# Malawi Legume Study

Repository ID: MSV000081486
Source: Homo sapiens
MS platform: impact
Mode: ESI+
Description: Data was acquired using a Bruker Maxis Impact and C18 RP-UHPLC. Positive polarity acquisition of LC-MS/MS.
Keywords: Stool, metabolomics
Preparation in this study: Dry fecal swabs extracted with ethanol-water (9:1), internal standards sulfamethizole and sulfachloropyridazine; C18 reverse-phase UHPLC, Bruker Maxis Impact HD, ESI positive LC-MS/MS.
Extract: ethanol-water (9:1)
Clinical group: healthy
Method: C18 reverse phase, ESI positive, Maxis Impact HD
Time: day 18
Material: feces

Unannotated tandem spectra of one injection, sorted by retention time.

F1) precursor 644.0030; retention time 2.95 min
162.0374: 53 | 175.0443: 80 | 216.0713: 51 | 255.9553: 62 | 285.0479: 51 | 310.9588: 38
325.1516: 67 | 335.8872: 60 | 338.1002: 47 | 343.7789: 38 | 358.1636: 60 | 365.1783: 38
380.9767: 44 | 383.9253: 58 | 385.9587: 56 | 392.0665: 51 | 398.3752: 40 | 438.2659: 47
438.8789: 67 | 512.9160: 40 | 515.0114: 38 | 531.0437: 60 | 531.1860: 56 | 534.8276: 53
545.0316: 56 | 555.8542: 51 | 560.9442: 42 | 562.3557: 42 | 568.1262: 64 | 596.9822: 38
597.7005: 38 | 622.0441: 100 | 625.0298: 38 | 628.7743: 42 | 639.5892: 42 | 642.3005: 78

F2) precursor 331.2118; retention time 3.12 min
89.0591: 7 | 96.0417: 6 | 98.9737: 7 | 105.0311: 8 | 113.0602: 9 | 132.0031: 5
132.0948: 7 | 148.8848: 8 | 149.0380: 5 | 149.0586: 75 | 150.0599: 5 | 153.0000: 5
161.0547: 6 | 175.0382: 6 | 192.9447: 6 | 195.0683: 7 | 222.9966: 7 | 229.1946: 5
244.9200: 8 | 256.9462: 6 | 263.0539: 7 | 263.8864: 5 | 265.0827: 4 | 296.0125: 6
313.0107: 4 | 314.1020: 5 | 322.1947: 9 | 323.0513: 8 | 329.1940: 7 | 331.2110: 100

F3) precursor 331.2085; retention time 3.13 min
105.0313: 3 | 107.0471: 4 | 149.0592: 39 | 149.1789: 3 | 150.0668: 4 | 171.1186: 5
172.9930: 3 | 215.0908: 2 | 233.1732: 3 | 237.1519: 3 | 249.1214: 3 | 253.0760: 3
276.9506: 8 | 277.0395: 3 | 293.1426: 4 | 306.8854: 3 | 310.1362: 3 | 315.1225: 5
329.1955: 10 | 331.2064: 100

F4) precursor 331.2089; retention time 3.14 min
75.8990: 3 | 105.0299: 2 | 127.1441: 3 | 149.0580: 26 | 151.0647: 3 | 167.0893: 1
181.0728: 2 | 191.0280: 3 | 194.1360: 3 | 237.0811: 1 | 239.2361: 3 | 250.1266: 2
261.0440: 2 | 264.9027: 1 | 269.1083: 2 | 271.0038: 2 | 273.0682: 2 | 273.8993: 2
280.0264: 2 | 282.0742: 2 | 283.0976: 2 | 286.9294: 2 | 308.0669: 2 | 313.1773: 2
315.1252: 1 | 316.1884: 2 | 319.9661: 2 | 322.1673: 2 | 329.0963: 2 | 329.1895: 8
331.2086: 100

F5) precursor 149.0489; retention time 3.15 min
88.0469: 41 | 105.0307: 43 | 107.0616: 30 | 122.0144: 96 | 130.0838: 100 | 139.0218: 30

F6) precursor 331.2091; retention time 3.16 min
81.0265: 1 | 107.0862: 2 | 138.9827: 1 | 139.0430: 1 | 149.0162: 2 | 149.0575: 21
150.0623: 3 | 188.9939: 2 | 200.9726: 2 | 218.0315: 1 | 231.0024: 1 | 240.9798: 3
242.2343: 2 | 242.8434: 1 | 249.0955: 2 | 254.0753: 2 | 257.1821: 1 | 261.2401: 1
262.9904: 2 | 263.8915: 2 | 286.9469: 2 | 287.0442: 2 | 304.0970: 1 | 308.9419: 2
314.1784: 2 | 314.2489: 1 | 315.1484: 1 | 329.1945: 17 | 331.2098: 100

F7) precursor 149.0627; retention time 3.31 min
84.9561: 7 | 105.0347: 16 | 106.0084: 5 | 132.0024: 22 | 149.0589: 100

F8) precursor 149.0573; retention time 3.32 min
84.0459: 5 | 105.0286: 13 | 112.0124: 9 | 123.0759: 8 | 128.0123: 6 | 132.0005: 6
149.0596: 100

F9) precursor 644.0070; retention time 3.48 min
136.0078: 7 | 178.0665: 6 | 192.9470: 7 | 221.1441: 5 | 228.1283: 7 | 256.8991: 6
273.0081: 6 | 300.1193: 8 | 306.8589: 6 | 340.2534: 5 | 362.7968: 8 | 366.0274: 7
393.3945: 5 | 413.3874: 7 | 414.4111: 6 | 420.9131: 6 | 437.0567: 6 | 460.4742: 6
469.2649: 7 | 490.0659: 7 | 499.9843: 8 | 506.2907: 9 | 506.9622: 11 | 509.4554: 8
549.0024: 8 | 570.0094: 7 | 579.3762: 9 | 584.6308: 6 | 593.0195: 6 | 594.3187: 10
596.9924: 6 | 609.2814: 8 | 640.9952: 7 | 641.3452: 12 | 641.9233: 6 | 644.0137: 100

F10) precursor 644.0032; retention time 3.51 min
157.0974: 61 | 169.1075: 38 | 171.1172: 46 | 263.1213: 41 | 274.9637: 38 | 275.9327: 59
288.9780: 38 | 307.0115: 57 | 308.9471: 41 | 342.9812: 50 | 345.0401: 48 | 354.9784: 48
401.1234: 39 | 407.9536: 39 | 414.9893: 39 | 420.1986: 41 | 421.0616: 45 | 440.1428: 39
451.6965: 70 | 454.9635: 43 | 485.2296: 41 | 525.8577: 39 | 533.9915: 46 | 534.0901: 43
534.3006: 54 | 534.6188: 43 | 537.9970: 45 | 542.4675: 71 | 550.0233: 45 | 550.5584: 45
559.9698: 39 | 572.5916: 39 | 583.9351: 41 | 605.7306: 50 | 609.3874: 39 | 641.0188: 100

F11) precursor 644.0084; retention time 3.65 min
189.1030: 7 | 209.1121: 5 | 219.0160: 5 | 233.0252: 5 | 267.0892: 5 | 278.9059: 6
296.0655: 6 | 310.9443: 6 | 315.0893: 6 | 329.1290: 6 | 360.1828: 6 | 374.4180: 7
374.9339: 7 | 375.1252: 6 | 389.7209: 5 | 422.9578: 7 | 463.2399: 5 | 463.9821: 7
485.9735: 5 | 488.1765: 8 | 494.1306: 6 | 509.0786: 5 | 525.3185: 5 | 538.9886: 10
541.6779: 7 | 549.5432: 7 | 554.0170: 6 | 568.1945: 6 | 572.9843: 6 | 575.1169: 6
595.0865: 5 | 612.8392: 6 | 627.3951: 6 | 640.9536: 7 | 641.2977: 6 | 644.0104: 100

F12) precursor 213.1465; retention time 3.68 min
84.9579: 6 | 85.0644: 7 | 106.0331: 9 | 125.9868: 8 | 146.0396: 11 | 161.9434: 6
162.0047: 24 | 168.0291: 9 | 179.0480: 11 | 181.0620: 9 | 183.0011: 13 | 189.9794: 5
190.0474: 11 | 190.9650: 6 | 194.9818: 5 | 195.0278: 6 | 195.1673: 6 | 198.0769: 11
200.0600: 9 | 205.9272: 6 | 213.1436: 100

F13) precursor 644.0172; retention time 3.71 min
157.0300: 7 | 214.9112: 7 | 215.1330: 4 | 258.9738: 4 | 278.0981: 10 | 280.0606: 5
309.1199: 6 | 325.8633: 4 | 327.9569: 5 | 330.8501: 5 | 361.2036: 7 | 390.8911: 4
393.3292: 7 | 398.9261: 11 | 404.1087: 5 | 422.4290: 6 | 448.9581: 5 | 460.1549: 5
474.1411: 5 | 478.9249: 6 | 486.9469: 6 | 488.5389: 8 | 506.0973: 7 | 507.1347: 6
508.7702: 5 | 528.2043: 7 | 531.7919: 5 | 549.5685: 4 | 549.9324: 4 | 556.0490: 7
567.2700: 5 | 582.9090: 6 | 591.3672: 5 | 609.2787: 8 | 610.8972: 5 | 644.0099: 100

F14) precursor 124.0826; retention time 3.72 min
84.9618: 100

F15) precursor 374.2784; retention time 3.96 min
101.0599: 5 | 117.0681: 4 | 119.0855: 4 | 131.0849: 9 | 133.1028: 5 | 135.1197: 5
147.1144: 9 | 149.1425: 4 | 151.0651: 4 | 157.1007: 7 | 159.1169: 8 | 161.1348: 6
167.1066: 4 | 173.1349: 5 | 199.1515: 6 | 201.1663: 4 | 202.1601: 5 | 207.1378: 5
211.1445: 5 | 213.1622: 11 | 214.1649: 6 | 241.1952: 5 | 245.1552: 5 | 247.1698: 4
254.1992: 4 | 261.1840: 7 | 273.1915: 5 | 287.1986: 4 | 290.1477: 4 | 299.1888: 4
319.7802: 4 | 337.2558: 6 | 339.2921: 4 | 355.2644: 100 | 356.2637: 22 | 357.2721: 9

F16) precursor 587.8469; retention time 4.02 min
80.0555: 14 | 89.0588: 20 | 133.0876: 22 | 144.0770: 23 | 146.0948: 12 | 154.9271: 9
166.0854: 23 | 178.1172: 9 | 182.9660: 11 | 195.0868: 10 | 206.7744: 9 | 231.1209: 10
232.1292: 23 | 235.7925: 9 | 238.9879: 9 | 243.8094: 13 | 249.8164: 12 | 254.1460: 12
265.1707: 10 | 279.8200: 11 | 284.1873: 12 | 298.1698: 11 | 313.1689: 11 | 343.1652: 100
344.1702: 10 | 423.7609: 11 | 429.2246: 12 | 435.2248: 9 | 464.2478: 10 | 465.2247: 10
472.9860: 11 | 505.1096: 13 | 549.2840: 11 | 560.3549: 9 | 573.0165: 11 | 582.0929: 12

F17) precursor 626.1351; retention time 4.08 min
87.0446: 3 | 89.0588: 4 | 102.0653: 4 | 124.0809: 7 | 146.0923: 2 | 155.0957: 5
177.1108: 3 | 185.9499: 2 | 199.1344: 2 | 209.1460: 2 | 221.1348: 2 | 227.9273: 4
228.9057: 2 | 243.9448: 2 | 244.9246: 2 | 246.9262: 2 | 247.9303: 6 | 265.9549: 3
267.9446: 4 | 274.9319: 2 | 289.9519: 3 | 301.9380: 2 | 416.9773: 2 | 475.9919: 2
478.9836: 2 | 539.9896: 4 | 541.0021: 7 | 559.0193: 4 | 622.0325: 13 | 622.9431: 3
623.0322: 100 | 624.0363: 19

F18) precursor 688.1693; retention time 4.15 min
87.0417: 18 | 89.0595: 80 | 90.0627: 11 | 102.0690: 24 | 124.0809: 13 | 131.0687: 14
133.0863: 100 | 144.0742: 15 | 146.0940: 47 | 155.0932: 12 | 160.0953: 9 | 164.0986: 10
166.0923: 21 | 175.1020: 14 | 177.1118: 86 | 190.1181: 30 | 199.1298: 20 | 210.1154: 29
221.1301: 25 | 243.1514: 14 | 258.1520: 9 | 265.1755: 20 | 267.1543: 9 | 267.1799: 10
279.8417: 10 | 283.1792: 10 | 298.3035: 10 | 320.8401: 14 | 330.2061: 10 | 356.0225: 10
360.8793: 10 | 371.2292: 11 | 375.8724: 10 | 473.2077: 10 | 685.4042: 17 | 686.3519: 10

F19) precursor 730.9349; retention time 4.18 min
80.0536: 11 | 87.0486: 15 | 89.0580: 42 | 102.0679: 26 | 122.0536: 9 | 124.0820: 16
126.0119: 10 | 133.0846: 100 | 142.0912: 11 | 144.0768: 14 | 146.0965: 28 | 152.0711: 8
155.0984: 9 | 168.1020: 20 | 169.1145: 10 | 175.0972: 17 | 177.0435: 9 | 177.1149: 32
190.1256: 16 | 221.1376: 32 | 232.1452: 10 | 234.1442: 7 | 252.1672: 8 | 265.1283: 9
265.1655: 26 | 284.1410: 8 | 309.1917: 16 | 394.9701: 9 | 423.9386: 8 | 458.7927: 10
514.5188: 7 | 690.7218: 8 | 708.3185: 10 | 725.4442: 8 | 728.4529: 8 | 728.8692: 8

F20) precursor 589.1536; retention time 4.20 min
80.0535: 33 | 89.0586: 100 | 90.0628: 8 | 102.0687: 20 | 117.0923: 6 | 124.0816: 63
131.0702: 10 | 133.0856: 89 | 144.0770: 12 | 146.0952: 24 | 155.0981: 32 | 157.9692: 6
159.1030: 6 | 164.1055: 6 | 166.0935: 10 | 168.1078: 31 | 177.1131: 59 | 188.1040: 15
190.1204: 19 | 195.1191: 7 | 199.1314: 22 | 210.1054: 9 | 221.1423: 27 | 232.1279: 8
243.1539: 16 | 254.1424: 6 | 265.1399: 6 | 265.1646: 6 | 276.1565: 7 | 309.1915: 7
315.2103: 6 | 328.2101: 6 | 343.1670: 20 | 344.1707: 6 | 525.2853: 6 | 587.2880: 13

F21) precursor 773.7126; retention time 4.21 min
80.0521: 17 | 89.0585: 100 | 117.0902: 12 | 124.0801: 32 | 133.0851: 71 | 137.0610: 11
144.0775: 27 | 166.0925: 17 | 177.1118: 39 | 188.1041: 22 | 190.1163: 10 | 210.1174: 19
221.1405: 31 | 232.1307: 13 | 265.1347: 12 | 265.1657: 19 | 285.8365: 11 | 299.1403: 11
309.7069: 11 | 310.2064: 18 | 337.2014: 10 | 363.1388: 13 | 452.7781: 11 | 456.5319: 12
467.0185: 12 | 496.8639: 10 | 507.2751: 11 | 628.3532: 12 | 697.7090: 13 | 704.0999: 12
745.3986: 10 | 769.4508: 11 | 769.7342: 11

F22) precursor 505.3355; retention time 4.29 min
80.0534: 8 | 89.0597: 20 | 100.0224: 4 | 102.0519: 4 | 102.0693: 11 | 122.0643: 4
124.0808: 12 | 131.1108: 4 | 132.9299: 4 | 133.0848: 37 | 144.0819: 4 | 146.0710: 4
146.0955: 9 | 146.1505: 5 | 147.0423: 4 | 149.0783: 5 | 155.0990: 11 | 166.0894: 19
176.1020: 5 | 177.1106: 10 | 188.1119: 5 | 191.7684: 6 | 219.0901: 4 | 219.1208: 8
233.0635: 4 | 251.0789: 5 | 254.1443: 11 | 271.1509: 4 | 279.8153: 4 | 315.1596: 4
321.8383: 4 | 439.4881: 4 | 481.2567: 6 | 505.3312: 100

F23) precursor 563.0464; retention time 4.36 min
80.0515: 18 | 87.0429: 14 | 89.0575: 100 | 102.0667: 30 | 124.0798: 40 | 133.0841: 88
134.0883: 5 | 137.0620: 10 | 144.0744: 14 | 146.0921: 35 | 147.0932: 7 | 155.0992: 17
166.0877: 17 | 168.1062: 17 | 175.0904: 5 | 177.1108: 55 | 178.1168: 5 | 188.1055: 13
193.1099: 6 | 199.0889: 5 | 199.1230: 7 | 210.1150: 13 | 219.1127: 7 | 221.1362: 16
232.1293: 13 | 243.1501: 9 | 254.1444: 8 | 265.1442: 9 | 265.1576: 9 | 276.1536: 8
307.1692: 6 | 309.1943: 8 | 469.2461: 4 | 525.2874: 6 | 560.1802: 6 | 560.3128: 5

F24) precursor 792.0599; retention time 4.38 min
80.0548: 31 | 87.0412: 23 | 89.0575: 34 | 102.0653: 35 | 113.0563: 15 | 117.0891: 12
124.0800: 43 | 131.0695: 20 | 133.0849: 100 | 144.0756: 13 | 146.0959: 18 | 155.1021: 22
166.0922: 17 | 168.0367: 11 | 175.0831: 10 | 177.1115: 72 | 187.0950: 12 | 188.0986: 19
191.7695: 16 | 199.1243: 25 | 219.1133: 16 | 221.1391: 36 | 234.1450: 20 | 254.1377: 16
287.1727: 16 | 295.1812: 11 | 355.2270: 11 | 370.2113: 12 | 380.1858: 13 | 457.4847: 12
635.3784: 11 | 680.4328: 10 | 752.5140: 10 | 767.2359: 11 | 789.6511: 17 | 789.8589: 11

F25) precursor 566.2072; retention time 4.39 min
80.0537: 21 | 87.0408: 14 | 89.0595: 100 | 102.0682: 40 | 115.0802: 4 | 117.0901: 8
124.0815: 52 | 133.0862: 79 | 134.0902: 4 | 142.0953: 6 | 144.0739: 8 | 146.0959: 29
153.8294: 5 | 155.0987: 12 | 161.0652: 5 | 166.0903: 8 | 168.1085: 23 | 174.0699: 6
175.0951: 11 | 177.1118: 44 | 186.1168: 5 | 188.1004: 10 | 190.1261: 8 | 199.1297: 16
206.7797: 5 | 210.1202: 6 | 212.1366: 6 | 221.1380: 28 | 232.1262: 5 | 236.8121: 6
243.1570: 11 | 248.8867: 5 | 265.1602: 5 | 281.1786: 5 | 320.6807: 5 | 540.6094: 5

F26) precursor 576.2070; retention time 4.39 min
80.0543: 33 | 87.0404: 18 | 89.0583: 94 | 102.0667: 58 | 115.0744: 5 | 124.0802: 63
131.0736: 9 | 133.0638: 5 | 133.0855: 100 | 134.0893: 5 | 137.0648: 6 | 144.0769: 16
146.0928: 26 | 155.1001: 29 | 164.0986: 5 | 166.0886: 22 | 168.1071: 23 | 174.0720: 5
175.0830: 6 | 175.0981: 6 | 177.1129: 62 | 178.1174: 5 | 188.1057: 19 | 193.1167: 8
196.0873: 8 | 199.0939: 5 | 199.1271: 18 | 210.1177: 17 | 221.1386: 31 | 232.1289: 10
237.1355: 6 | 243.1538: 7 | 254.1430: 9 | 283.1758: 5 | 320.1753: 5 | 327.2081: 5

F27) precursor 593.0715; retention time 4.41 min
80.0544: 42 | 87.0391: 8 | 89.0584: 100 | 90.0633: 8 | 102.0665: 57 | 113.0574: 10
117.0920: 11 | 124.0810: 53 | 131.0709: 10 | 133.0855: 98 | 134.0881: 17 | 144.0765: 12
146.0957: 67 | 155.0980: 33 | 166.0901: 15 | 167.0197: 8 | 168.1059: 29 | 174.0733: 12
177.1125: 88 | 188.1020: 9 | 190.1215: 25 | 191.7677: 11 | 195.1223: 9 | 199.1234: 28
210.1170: 10 | 221.1371: 11 | 232.1262: 10 | 239.1514: 12 | 254.1418: 18 | 265.1628: 16
276.1545: 10 | 298.1654: 7 | 343.1648: 13 | 393.2121: 9 | 413.2402: 8 | 481.2605: 9

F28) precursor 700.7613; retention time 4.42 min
89.0592: 96 | 102.0690: 30 | 115.1380: 11 | 124.0779: 26 | 133.0852: 100 | 146.0941: 23
148.0789: 14 | 155.0992: 12 | 164.1079: 16 | 166.0869: 15 | 168.1070: 10 | 175.0939: 12
177.1123: 43 | 196.0893: 15 | 199.1226: 29 | 210.1152: 18 | 221.1391: 19 | 230.1454: 10
243.1497: 29 | 254.1473: 11 | 259.1458: 10 | 265.1646: 20 | 271.9214: 9 | 298.1772: 16
322.9903: 10 | 324.9228: 11 | 327.1998: 11 | 338.8633: 13 | 372.8279: 10 | 376.9240: 13
399.4088: 10 | 408.6594: 11 | 481.2578: 25 | 591.3870: 10 | 616.9390: 10 | 617.0670: 11

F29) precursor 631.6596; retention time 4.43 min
80.0526: 34 | 87.0463: 9 | 89.0590: 100 | 102.0676: 29 | 113.0617: 9 | 117.0854: 10
124.0828: 38 | 133.0858: 80 | 144.0769: 10 | 146.0945: 20 | 155.1005: 19 | 166.0910: 17
168.1093: 27 | 177.1117: 60 | 178.1156: 13 | 188.1014: 8 | 190.1192: 18 | 199.0629: 9
199.1279: 13 | 200.1232: 8 | 221.1353: 32 | 243.1537: 9 | 248.8911: 8 | 254.1416: 18
254.8820: 9 | 276.1562: 8 | 279.8156: 10 | 286.9376: 8 | 294.8263: 8 | 314.6842: 8
347.1673: 10 | 354.2288: 8 | 384.0131: 8 | 513.8826: 8 | 604.3425: 9 | 610.8415: 8

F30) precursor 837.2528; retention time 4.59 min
140.0682: 11 | 181.0167: 11 | 188.1808: 12 | 217.9772: 9 | 333.1777: 10 | 346.9136: 8
355.2593: 37 | 356.2680: 17 | 357.2781: 8 | 365.1197: 8 | 371.0902: 8 | 373.2343: 17
373.2760: 70 | 375.2691: 8 | 383.1057: 8 | 392.2946: 14 | 414.0584: 9 | 426.3176: 24
427.3220: 9 | 431.2345: 11 | 431.2734: 100 | 432.2830: 24 | 432.3071: 21 | 449.2756: 16
521.1966: 13 | 601.1906: 12 | 635.2132: 9 | 636.0073: 9 | 639.1638: 11 | 672.1521: 9
676.8911: 8 | 741.4210: 11 | 747.7695: 11 | 754.1155: 9 | 789.0359: 11 | 817.5658: 25

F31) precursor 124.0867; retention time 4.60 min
84.0430: 6 | 124.0859: 100

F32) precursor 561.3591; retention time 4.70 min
102.0697: 23 | 117.0650: 7 | 133.0885: 7 | 142.9449: 4 | 146.0911: 9 | 169.0268: 5
180.0984: 8 | 183.0386: 7 | 185.1247: 6 | 186.9944: 6 | 193.0456: 5 | 217.1992: 7
237.8932: 7 | 256.8673: 5 | 261.9311: 6 | 264.9242: 6 | 291.2036: 4 | 293.0447: 7
303.7765: 8 | 319.1862: 5 | 319.9855: 6 | 344.1278: 5 | 354.0855: 4 | 365.1163: 7
369.1113: 4 | 413.3250: 8 | 423.0169: 7 | 463.2914: 8 | 469.2401: 7 | 477.9830: 6
481.3101: 6 | 484.2452: 5 | 537.0598: 6 | 558.2731: 5 | 559.2419: 6 | 561.3642: 100

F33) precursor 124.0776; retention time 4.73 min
83.0600: 100 | 84.9625: 77

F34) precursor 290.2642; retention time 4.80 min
85.1025: 81 | 86.0591: 73 | 88.0663: 78 | 90.9748: 59 | 104.0713: 54 | 116.0631: 49
122.0778: 68 | 123.1172: 59 | 136.9374: 73 | 156.9781: 70 | 162.0278: 65 | 170.9959: 62
171.0835: 46 | 186.9988: 73 | 206.9627: 62 | 209.0442: 51 | 215.0764: 68 | 233.0744: 54
242.2506: 100 | 250.9265: 46

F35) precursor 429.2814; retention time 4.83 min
118.9192: 6 | 134.1020: 7 | 153.1304: 5 | 156.0871: 5 | 197.1331: 4 | 201.0180: 5
205.0788: 6 | 215.0264: 7 | 222.8410: 8 | 245.0770: 7 | 249.9716: 5 | 252.1340: 7
253.1620: 5 | 280.9278: 8 | 293.2325: 4 | 325.0309: 5 | 335.9702: 8 | 338.2481: 4
339.2232: 6 | 339.2761: 6 | 340.8051: 6 | 343.0331: 5 | 356.2699: 5 | 357.1803: 4
366.0933: 6 | 374.2882: 9 | 378.8462: 5 | 384.4475: 7 | 404.9601: 5 | 407.0616: 6
411.2773: 6 | 413.2995: 33 | 413.9287: 4 | 414.8893: 5 | 429.2833: 100

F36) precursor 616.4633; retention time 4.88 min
117.0922: 36 | 175.1295: 73 | 186.9734: 24 | 206.9739: 25 | 210.9219: 26 | 241.9443: 27
243.9404: 77 | 244.9283: 34 | 245.9362: 100 | 246.9277: 41 | 247.9309: 57 | 254.9258: 28
263.9515: 24 | 268.9259: 29 | 269.9336: 44 | 274.9342: 40 | 285.9531: 24 | 287.9478: 37
289.9422: 85 | 290.9404: 24 | 309.9506: 38 | 331.9450: 48 | 332.9320: 26 | 337.0991: 29
352.9465: 26 | 391.9742: 26 | 413.9692: 43 | 414.9607: 26 | 455.9875: 39 | 475.9926: 58
477.9848: 71 | 540.0040: 50 | 558.0122: 39 | 599.4266: 44 | 600.4378: 24 | 616.4541: 79

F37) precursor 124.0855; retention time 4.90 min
123.0571: 5 | 123.0807: 4 | 123.9638: 5 | 124.0342: 12 | 124.0858: 100

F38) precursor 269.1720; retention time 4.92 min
85.0641: 8 | 136.0562: 11 | 143.0087: 9 | 148.0728: 9 | 168.0402: 10 | 174.1037: 5
181.0401: 10 | 185.0252: 7 | 188.9678: 9 | 190.0372: 9 | 196.1274: 9 | 204.0948: 9
205.0807: 10 | 206.8781: 6 | 217.1989: 6 | 237.9976: 7 | 238.1292: 12 | 245.0140: 5
246.0189: 13 | 250.1852: 8 | 254.0122: 7 | 254.2561: 19 | 257.1101: 9 | 267.1122: 6
269.1729: 100

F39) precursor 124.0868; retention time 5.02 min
83.0610: 6 | 124.0864: 100

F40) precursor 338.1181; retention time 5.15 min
81.0330: 68 | 116.0818: 79 | 135.0071: 65 | 149.0656: 73 | 157.0711: 76 | 175.1481: 100
199.0900: 53 | 219.9747: 62 | 230.8956: 88 | 280.9416: 50 | 288.9666: 71 | 294.0011: 73
295.2195: 62 | 332.2077: 82 | 336.1823: 62
